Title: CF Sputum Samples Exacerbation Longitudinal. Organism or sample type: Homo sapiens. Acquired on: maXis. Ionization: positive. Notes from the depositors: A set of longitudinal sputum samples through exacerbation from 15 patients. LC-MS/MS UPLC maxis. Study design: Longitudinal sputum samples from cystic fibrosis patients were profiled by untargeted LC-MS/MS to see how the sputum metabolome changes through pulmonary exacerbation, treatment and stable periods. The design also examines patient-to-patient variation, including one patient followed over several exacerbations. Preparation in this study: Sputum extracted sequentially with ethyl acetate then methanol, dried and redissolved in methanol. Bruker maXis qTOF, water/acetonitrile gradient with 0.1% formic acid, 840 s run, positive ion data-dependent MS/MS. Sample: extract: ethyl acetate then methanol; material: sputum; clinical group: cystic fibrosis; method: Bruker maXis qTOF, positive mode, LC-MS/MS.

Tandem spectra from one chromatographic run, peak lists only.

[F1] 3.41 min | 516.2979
<peaks>
120.084:68
136.074:41
138.020:38
140.078:37
159.093:37
197.127:38
201.125:100
212.102:68
215.135:39
271.924:37
273.100:38
296.121:41
308.068:40
315.872:37
338.179:60
339.165:45
340.165:36
354.890:48
358.159:42
369.135:40
370.015:55
382.382:46
382.943:41
389.286:37
413.826:48
428.335:49
473.784:37
491.981:38
</peaks>

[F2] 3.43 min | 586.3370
<peaks>
110.071:59
118.086:61
172.117:32
215.137:100
231.172:87
259.157:33
263.145:38
344.186:32
388.713:33
399.233:43
422.060:40
431.368:43
435.731:34
440.743:36
443.220:34
443.912:35
478.853:35
495.660:35
496.729:33
503.614:37
509.280:33
519.245:44
523.225:38
528.277:57
545.802:34
549.309:34
562.733:36
581.821:35
</peaks>

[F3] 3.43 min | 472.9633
<peaks>
120.084:58
157.132:29
165.059:24
197.135:45
199.184:32
213.088:35
213.160:33
215.141:35
229.124:48
231.167:44
234.153:25
243.138:79
302.153:100
303.165:35
309.212:27
324.205:30
326.193:29
341.170:27
342.203:28
352.980:24
383.269:30
384.389:36
387.991:26
413.268:28
413.724:27
421.179:34
463.239:24
470.743:35
</peaks>

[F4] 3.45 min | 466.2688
<peaks>
136.076:58
169.099:60
182.081:38
201.123:50
203.087:50
215.140:38
240.144:29
258.142:61
262.129:32
298.150:35
331.167:29
335.152:28
344.673:31
352.873:50
357.437:27
360.736:28
369.116:30
370.175:29
370.883:100
372.292:30
388.907:39
392.727:28
394.854:36
404.326:34
408.172:28
408.209:41
442.226:32
456.280:57
</peaks>

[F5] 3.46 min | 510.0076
<peaks>
129.106:68
136.075:32
166.090:35
173.130:32
187.109:38
201.124:52
205.111:36
216.094:36
226.117:59
229.153:100
253.120:37
257.145:33
325.652:33
331.167:37
350.692:41
353.111:40
364.170:32
370.882:68
372.899:34
377.676:34
400.036:34
422.187:34
434.125:42
459.690:38
464.683:33
475.184:35
476.938:40
480.828:32
</peaks>

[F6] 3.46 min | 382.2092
<peaks>
103.061:40
120.078:46
129.104:100
136.077:81
186.129:50
188.070:41
199.180:41
201.124:47
243.146:40
244.138:33
251.070:33
258.075:33
266.097:35
279.857:40
295.203:42
303.197:46
313.661:34
314.900:33
318.051:33
328.160:35
332.675:36
335.370:38
336.165:40
339.131:35
348.170:42
352.663:55
370.160:34
373.180:38
</peaks>

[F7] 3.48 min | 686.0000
<peaks>
116.073:26
187.112:26
241.093:26
261.163:26
270.158:27
279.182:30
286.180:100
287.182:27
290.111:26
385.248:33
387.736:29
390.201:31
447.214:26
466.736:26
481.469:32
494.425:29
528.117:30
547.179:26
551.685:27
562.234:30
582.786:26
598.182:31
599.962:27
612.201:32
615.159:32
623.276:26
675.280:26
683.148:32
</peaks>

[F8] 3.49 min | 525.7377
<peaks>
120.082:15
129.104:40
130.067:28
132.109:14
147.115:15
159.091:30
166.090:19
187.106:14
199.092:15
215.137:13
229.118:13
240.131:15
256.106:17
260.196:19
273.136:100
283.122:17
301.131:54
317.223:18
362.108:15
429.172:13
468.372:17
468.723:50
487.711:19
491.160:13
496.368:17
509.211:13
509.714:14
517.221:21
</peaks>

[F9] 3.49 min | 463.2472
<peaks>
120.080:26
132.106:20
136.075:23
152.110:16
189.124:20
197.130:35
208.115:17
215.140:88
216.147:22
229.154:22
235.121:100
236.122:19
243.135:22
263.101:17
286.176:19
301.126:21
334.354:18
368.168:17
368.856:17
370.185:21
398.186:44
399.189:28
426.188:20
428.858:18
432.232:19
449.249:22
450.246:19
459.242:30
</peaks>

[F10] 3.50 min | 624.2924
<peaks>
129.104:11
133.061:12
136.077:15
155.117:14
166.087:11
173.131:11
201.125:16
215.143:11
241.082:10
250.112:8
259.095:28
310.107:15
328.115:21
329.120:12
346.125:16
354.650:12
364.150:8
364.963:8
395.193:9
413.212:14
423.188:12
491.155:9
502.710:8
540.012:9
558.085:9
597.262:9
599.816:9
622.035:100
</peaks>

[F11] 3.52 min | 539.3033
<peaks>
103.060:45
120.081:81
132.104:65
166.088:42
176.085:37
197.135:57
203.101:43
217.102:53
226.086:48
244.096:78
245.189:92
337.802:38
395.487:56
436.841:39
442.488:40
451.492:55
452.013:39
454.244:44
456.300:39
467.253:57
475.792:42
477.699:36
479.271:37
480.489:94
486.799:38
498.495:100
507.499:63
508.012:42
</peaks>

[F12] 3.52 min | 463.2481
<peaks>
120.082:30
132.103:30
136.075:31
201.128:100
215.142:48
229.112:24
234.125:22
235.116:28
263.104:18
263.142:38
279.172:23
286.179:39
310.087:19
317.657:18
320.982:19
339.850:19
358.713:21
365.214:25
370.880:22
378.438:18
392.887:18
403.798:19
412.305:20
418.074:21
444.201:20
449.241:39
459.234:18
461.249:23
</peaks>

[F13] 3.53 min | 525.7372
<peaks>
129.102:79
132.102:100
150.058:40
159.093:50
172.080:46
200.926:40
207.123:53
215.142:54
228.114:44
236.116:40
245.191:40
301.128:44
350.666:52
355.213:43
373.687:47
402.711:45
404.927:41
415.370:44
440.840:45
441.818:42
446.818:40
452.791:51
465.057:41
477.238:53
487.712:42
501.762:43
516.726:40
517.233:44
</peaks>

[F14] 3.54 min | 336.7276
<peaks>
157.144:33
166.105:33
171.134:33
187.152:36
222.902:42
232.964:37
233.837:44
237.141:43
247.075:39
252.906:33
263.881:35
266.929:34
269.203:33
269.922:42
273.074:34
276.174:37
276.892:56
278.884:34
282.149:40
287.871:42
288.900:34
293.923:34
294.904:100
299.222:66
302.899:34
302.996:37
326.230:46
327.218:48
</peaks>

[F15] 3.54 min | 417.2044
<peaks>
110.072:65
120.081:70
129.103:96
143.102:57
143.120:73
159.111:49
171.113:57
187.122:46
223.925:46
229.157:47
231.057:62
252.142:72
253.160:67
263.141:78
278.127:46
284.193:59
287.144:100
303.131:47
314.106:48
321.113:54
328.882:45
335.702:46
337.169:49
339.890:81
353.145:47
360.869:58
401.909:53
407.178:96
</peaks>

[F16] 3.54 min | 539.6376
<peaks>
102.058:51
120.080:71
201.124:57
212.949:32
243.133:43
245.192:48
258.145:32
279.144:32
310.196:37
341.131:35
342.695:31
395.485:86
402.136:35
424.481:52
433.847:37
438.869:34
442.494:43
446.238:36
451.495:50
458.245:32
474.270:52
480.485:33
496.839:36
498.497:97
498.994:40
507.504:100
508.004:45
520.036:35
</peaks>

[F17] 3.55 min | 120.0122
<peaks>
106.066:45
107.073:100
116.931:48
</peaks>

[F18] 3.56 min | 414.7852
<peaks>
110.071:18
124.044:12
132.083:11
159.114:100
160.118:11
187.110:11
208.060:10
228.175:17
252.145:24
256.163:11
270.194:17
272.134:11
281.922:11
284.197:23
315.091:13
323.232:11
325.193:13
330.244:11
340.140:11
342.883:16
350.871:11
351.054:14
359.270:11
369.035:10
370.168:10
386.119:12
397.280:21
413.272:21
</peaks>

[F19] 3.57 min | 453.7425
<peaks>
120.081:35
126.132:35
132.104:51
173.130:100
174.132:34
184.080:36
186.057:36
229.156:94
230.079:46
231.088:57
345.912:34
346.149:40
355.678:41
364.998:36
366.859:34
370.880:36
372.684:36
382.417:38
383.434:46
386.961:37
387.807:36
390.799:39
416.283:56
418.242:37
418.816:38
418.869:41
434.889:56
437.220:36
</peaks>

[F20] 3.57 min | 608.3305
<peaks>
110.075:36
120.083:32
159.093:25
187.147:50
198.092:18
215.141:67
216.146:23
229.119:100
230.125:20
242.113:17
269.194:20
277.123:30
281.157:20
297.201:30
314.209:26
331.150:18
373.234:20
376.181:23
378.183:17
393.201:18
393.696:19
430.748:18
441.742:17
444.257:27
466.392:19
470.234:19
484.798:19
523.712:20
</peaks>

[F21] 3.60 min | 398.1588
<peaks>
120.081:100
136.077:26
199.107:28
255.088:37
262.915:30
269.929:28
294.141:26
295.857:26
312.883:39
314.075:27
315.755:28
322.145:26
329.658:28
332.229:27
333.122:26
334.878:27
336.884:48
338.878:34
352.181:26
353.212:32
353.777:36
359.983:31
362.106:31
373.107:28
374.134:29
376.864:26
391.130:29
392.106:28
</peaks>

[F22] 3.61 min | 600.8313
<peaks>
104.053:29
116.071:100
229.119:25
229.158:24
233.149:25
268.166:36
309.215:28
325.190:37
334.194:46
341.672:25
363.213:26
371.200:26
372.193:27
374.203:27
382.211:43
391.181:28
398.250:28
402.236:27
423.243:27
436.251:29
439.737:27
448.701:30
484.283:33
505.536:26
533.633:27
559.251:28
579.984:32
597.240:25
</peaks>

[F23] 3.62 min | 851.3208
<peaks>
213.161:35
229.156:100
230.164:31
274.094:29
328.237:30
414.915:29
447.180:30
512.784:29
524.774:39
537.945:37
547.230:44
562.258:33
582.258:29
597.148:32
690.199:34
700.369:32
705.689:35
722.868:30
738.231:39
770.910:33
795.893:29
802.319:34
808.031:35
810.926:30
847.365:35
848.791:61
849.417:29
851.331:34
</peaks>

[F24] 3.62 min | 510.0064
<peaks>
115.073:54
116.075:55
127.086:53
130.067:53
160.099:52
166.059:50
169.139:66
173.055:53
173.095:49
219.153:52
235.115:53
369.927:60
380.652:60
402.855:55
406.883:50
408.265:59
411.319:60
423.882:69
435.258:55
438.207:50
445.166:100
471.720:51
488.891:52
489.679:59
493.173:53
500.212:55
503.177:52
507.728:51
</peaks>

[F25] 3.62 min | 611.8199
<peaks>
131.061:38
159.092:34
171.121:45
199.180:32
256.109:32
257.164:36
328.135:39
393.194:35
393.700:34
408.712:34
415.221:32
420.725:34
436.238:42
442.229:42
444.252:33
460.762:35
472.256:35
488.856:33
508.997:34
509.864:46
545.267:34
554.241:33
554.294:34
554.789:34
564.838:43
603.281:32
604.308:47
611.819:100
</peaks>

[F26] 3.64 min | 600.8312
<peaks>
116.069:100
120.086:59
196.125:44
297.189:62
325.197:58
333.689:49
335.144:41
341.181:42
342.206:42
357.719:50
362.887:42
382.208:51
420.855:40
431.240:41
444.262:84
472.263:90
473.173:50
479.271:63
493.803:48
504.311:41
531.786:44
535.302:46
541.310:42
557.586:44
574.699:46
586.347:56
591.253:41
594.602:56
</peaks>

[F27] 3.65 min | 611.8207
<peaks>
117.078:56
120.069:59
122.000:61
159.096:65
186.168:60
191.113:57
215.135:100
226.120:59
233.162:67
259.105:62
325.190:94
359.197:63
371.187:75
393.262:57
421.693:59
431.728:66
474.894:71
494.889:60
499.262:62
499.291:89
515.189:62
520.334:66
539.871:81
550.807:71
589.300:59
593.806:73
593.889:91
600.825:64
</peaks>

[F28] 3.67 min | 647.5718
<peaks>
115.056:50
132.102:100
157.099:53
171.147:62
189.126:52
195.087:51
199.182:55
215.144:52
248.190:49
415.191:48
471.249:53
494.265:67
507.740:56
508.283:52
514.774:61
548.222:63
554.719:48
568.020:52
568.267:67
583.642:55
590.266:48
601.196:48
604.822:48
610.764:56
615.238:55
643.682:52
644.804:54
645.011:75
</peaks>

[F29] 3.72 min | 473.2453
<peaks>
113.109:40
116.072:33
130.064:33
166.056:41
183.118:34
185.105:31
199.138:34
201.121:61
202.126:32
215.140:100
229.122:82
231.123:57
248.155:35
263.141:34
271.117:56
279.172:32
281.140:35
296.097:34
317.182:32
351.393:39
354.219:45
357.286:35
365.405:32
374.353:37
399.849:36
404.690:37
419.187:32
444.348:34
</peaks>

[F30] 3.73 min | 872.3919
<peaks>
233.122:45
244.134:47
249.153:36
350.137:50
516.242:36
530.227:46
551.232:34
644.819:41
711.336:44
722.526:41
761.792:57
763.667:35
769.171:35
779.716:47
783.126:45
808.966:100
815.063:36
816.740:39
824.785:45
837.442:36
838.940:43
854.012:40
867.136:55
868.836:47
869.851:37
870.127:46
870.606:45
872.385:60
</peaks>

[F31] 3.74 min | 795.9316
<peaks>
132.083:29
194.118:31
207.123:27
230.169:32
235.107:31
263.143:86
454.190:28
474.240:31
488.253:31
506.835:28
560.249:35
574.304:29
585.306:70
586.297:33
588.319:28
665.377:30
665.875:30
728.396:29
744.702:33
754.384:26
757.552:33
759.449:38
786.951:28
792.359:42
793.312:29
793.462:27
794.380:45
795.927:100
</peaks>

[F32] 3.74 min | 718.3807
<peaks>
155.115:35
158.023:32
210.121:34
215.137:43
229.122:70
260.057:32
263.139:79
270.177:32
277.117:32
322.185:33
343.164:100
387.207:32
396.667:35
399.184:35
406.181:41
428.255:82
457.253:34
487.440:48
512.492:37
519.739:33
538.249:37
561.470:36
583.492:35
587.301:49
614.276:36
623.554:37
641.009:44
710.327:38
</peaks>

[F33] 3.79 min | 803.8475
<peaks>
112.049:9
124.046:10
129.068:9
229.155:100
230.156:15
234.159:10
244.149:12
263.145:9
295.170:12
319.184:11
328.240:12
543.939:9
548.828:12
563.235:10
575.267:10
586.583:12
589.343:9
589.817:12
594.291:10
674.680:11
684.824:11
691.282:11
692.701:11
704.278:10
716.009:12
748.405:9
766.783:10
767.626:12
</peaks>

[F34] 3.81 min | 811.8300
<peaks>
101.072:30
136.077:29
166.000:26
229.158:100
275.120:29
303.114:24
328.211:22
350.219:27
413.186:22
456.717:35
468.251:26
492.683:21
563.320:20
580.252:21
612.319:24
633.313:23
640.354:32
643.657:28
662.879:21
671.067:21
676.662:27
696.294:30
704.251:25
707.223:27
716.185:29
746.751:22
754.471:37
811.834:49
</peaks>

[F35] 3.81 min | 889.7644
<peaks>
147.078:25
211.143:15
233.125:12
244.132:100
245.131:25
354.174:12
360.181:12
372.188:13
389.181:24
391.204:14
429.221:14
455.195:13
486.250:12
500.283:18
510.745:26
600.325:13
614.315:19
615.288:24
616.311:15
632.291:19
655.786:13
674.696:18
729.380:16
756.380:14
801.776:14
857.404:58
861.390:16
885.772:19
</peaks>

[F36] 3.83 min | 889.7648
<peaks>
244.131:100
244.168:31
267.192:34
269.128:25
284.145:25
328.229:26
355.175:26
392.725:30
427.277:27
429.716:28
442.199:25
446.204:28
511.757:26
517.369:24
528.217:26
583.305:25
618.386:26
660.759:25
692.607:27
695.527:32
747.197:25
785.250:28
808.044:27
810.824:29
843.523:34
858.447:52
868.866:35
880.862:27
</peaks>

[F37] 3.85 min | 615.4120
<peaks>
120.083:33
129.102:100
130.103:40
136.077:41
159.091:22
185.130:24
197.137:35
201.131:31
215.159:23
225.126:42
243.136:89
243.172:22
260.201:54
261.214:31
294.189:23
314.208:26
319.216:23
330.247:26
356.220:30
389.246:24
408.133:25
446.474:30
456.687:25
504.669:24
506.687:23
528.899:24
546.746:24
589.749:25
</peaks>

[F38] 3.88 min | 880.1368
<peaks>
134.999:36
221.093:33
227.120:34
233.134:41
273.093:31
278.112:55
280.134:36
403.226:30
407.194:100
408.191:34
431.695:36
433.226:31
458.241:34
512.203:38
522.274:44
590.363:34
699.059:39
708.345:40
742.688:39
747.975:33
749.739:44
770.669:46
775.160:42
838.317:33
848.466:35
862.442:30
863.378:31
867.124:38
</peaks>

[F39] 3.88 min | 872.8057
<peaks>
129.097:19
136.077:17
233.122:17
244.127:19
263.135:20
279.133:100
346.164:17
407.200:30
420.190:17
492.303:20
510.759:25
543.303:18
565.315:19
592.289:36
666.294:22
697.828:17
714.880:22
728.394:21
740.055:25
741.672:18
743.209:21
757.695:17
781.256:18
795.421:18
796.701:23
843.754:25
847.823:20
862.419:25
</peaks>

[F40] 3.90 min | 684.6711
<peaks>
132.104:42
143.121:45
155.079:52
185.094:48
215.141:48
216.097:52
217.122:53
263.141:46
264.148:44
290.161:40
315.144:44
422.195:43
435.258:44
513.244:44
539.446:55
548.810:43
550.272:41
555.225:49
572.778:60
609.751:51
618.495:59
662.295:41
667.005:41
676.807:44
682.509:48
682.821:61
682.873:79
684.675:100
</peaks>

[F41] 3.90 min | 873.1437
<peaks>
204.086:21
233.162:19
279.137:100
280.136:22
316.197:21
325.168:21
341.183:25
374.215:30
407.197:29
458.228:20
511.253:21
529.311:19
642.330:23
671.820:21
673.735:21
688.214:25
710.789:21
711.378:21
738.740:21
756.681:22
758.232:26
781.078:38
799.389:28
800.712:28
809.951:34
836.457:21
856.369:21
870.397:33
</peaks>

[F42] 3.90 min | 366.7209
<peaks>
120.082:94
143.119:100
172.114:52
185.097:48
253.884:49
261.131:62
264.121:52
270.187:52
272.140:69
279.893:54
288.892:52
291.866:48
300.200:51
300.856:53
300.888:70
303.083:48
315.144:52
317.120:48
317.891:48
318.176:49
318.877:51
318.932:52
325.135:50
328.404:55
329.879:48
334.241:52
334.372:52
341.896:58
</peaks>

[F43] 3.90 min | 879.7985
<peaks>
151.040:92
182.082:49
187.109:57
226.114:61
279.135:57
284.202:51
397.663:60
458.241:57
459.264:60
493.262:58
510.754:64
603.340:61
643.384:57
694.205:64
703.686:79
722.676:58
761.375:77
779.394:77
805.647:51
823.899:71
826.678:74
853.221:48
855.594:66
869.752:77
875.584:100
876.473:61
877.693:75
877.888:83
</peaks>

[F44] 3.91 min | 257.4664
<peaks>
97.994:26
113.071:26
120.082:30
124.977:33
132.083:25
134.944:34
154.944:25
163.962:31
176.939:26
177.896:26
185.151:25
186.937:29
193.982:32
194.920:30
197.975:28
200.926:79
202.954:28
213.132:28
216.923:28
217.938:26
218.933:66
229.933:27
231.938:25
234.949:26
236.951:100
240.898:32
252.950:25
253.964:32
</peaks>

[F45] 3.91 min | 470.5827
<peaks>
110.073:27
120.086:40
132.105:76
136.077:26
167.095:25
207.124:47
225.103:100
226.099:27
245.187:35
312.869:29
329.109:25
336.895:32
349.664:25
356.184:36
369.835:29
372.167:71
375.182:25
378.191:29
389.655:33
406.887:28
411.214:49
424.713:85
425.213:59
429.679:25
431.678:47
432.187:31
448.836:26
465.177:25
</peaks>

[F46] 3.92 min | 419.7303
<peaks>
130.066:24
132.082:100
133.085:25
138.064:31
139.088:24
144.079:38
159.092:75
170.061:99
171.069:25
200.145:25
227.153:38
255.151:58
272.179:50
273.189:41
291.866:25
297.144:30
304.905:31
306.854:30
321.888:24
342.917:35
348.868:33
351.875:24
364.678:26
380.062:24
397.712:30
398.201:25
406.129:27
417.205:24
</peaks>

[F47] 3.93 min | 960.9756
<peaks>
193.097:30
215.141:29
227.111:22
238.126:24
278.115:40
310.147:26
311.157:31
318.151:23
337.133:24
407.200:100
440.217:24
470.188:22
481.234:30
518.241:22
644.041:28
666.289:25
704.684:25
729.830:29
772.818:29
816.586:46
839.931:26
848.594:28
858.344:23
878.920:26
923.311:25
927.052:23
942.599:24
958.503:24
</peaks>

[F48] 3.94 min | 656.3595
<peaks>
118.090:41
120.080:49
199.114:44
229.155:45
230.077:68
245.189:41
275.123:43
337.210:47
359.130:62
377.150:100
378.144:55
437.790:43
447.180:42
458.262:43
465.851:57
472.278:45
472.810:52
491.253:42
497.807:41
511.460:48
514.769:40
520.788:48
557.347:57
558.315:46
567.817:41
576.285:41
593.360:42
654.798:48
</peaks>

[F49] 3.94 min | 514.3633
<peaks>
110.040:32
120.084:29
127.039:31
129.103:57
171.111:100
172.078:30
172.112:31
230.157:45
239.162:29
260.922:48
273.159:34
284.195:72
287.155:33
293.176:43
295.101:34
339.237:30
387.850:33
389.675:30
400.788:33
402.212:31
411.836:38
414.810:39
418.047:32
419.823:37
439.228:34
448.157:29
488.196:34
510.178:31
</peaks>

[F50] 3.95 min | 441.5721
<peaks>
110.073:81
120.083:45
130.069:32
132.101:96
147.043:33
226.117:31
235.130:30
261.192:42
262.935:33
285.142:38
318.151:32
323.161:31
328.175:32
340.220:31
342.939:33
355.847:38
359.196:31
366.185:38
369.888:36
375.829:31
375.880:32
380.703:37
381.195:100
381.701:53
388.885:31
414.178:53
421.366:36
428.133:73
</peaks>

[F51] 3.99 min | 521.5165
<peaks>
95.015:31
136.075:26
157.104:25
201.116:32
263.146:100
314.116:28
318.175:24
335.728:28
388.885:25
411.876:26
418.242:28
436.816:24
442.477:49
450.000:27
451.499:42
451.991:27
454.007:33
455.314:24
460.497:31
461.505:31
461.719:24
464.422:24
470.730:30
480.195:25
480.984:34
489.512:29
507.511:25
508.005:35
</peaks>
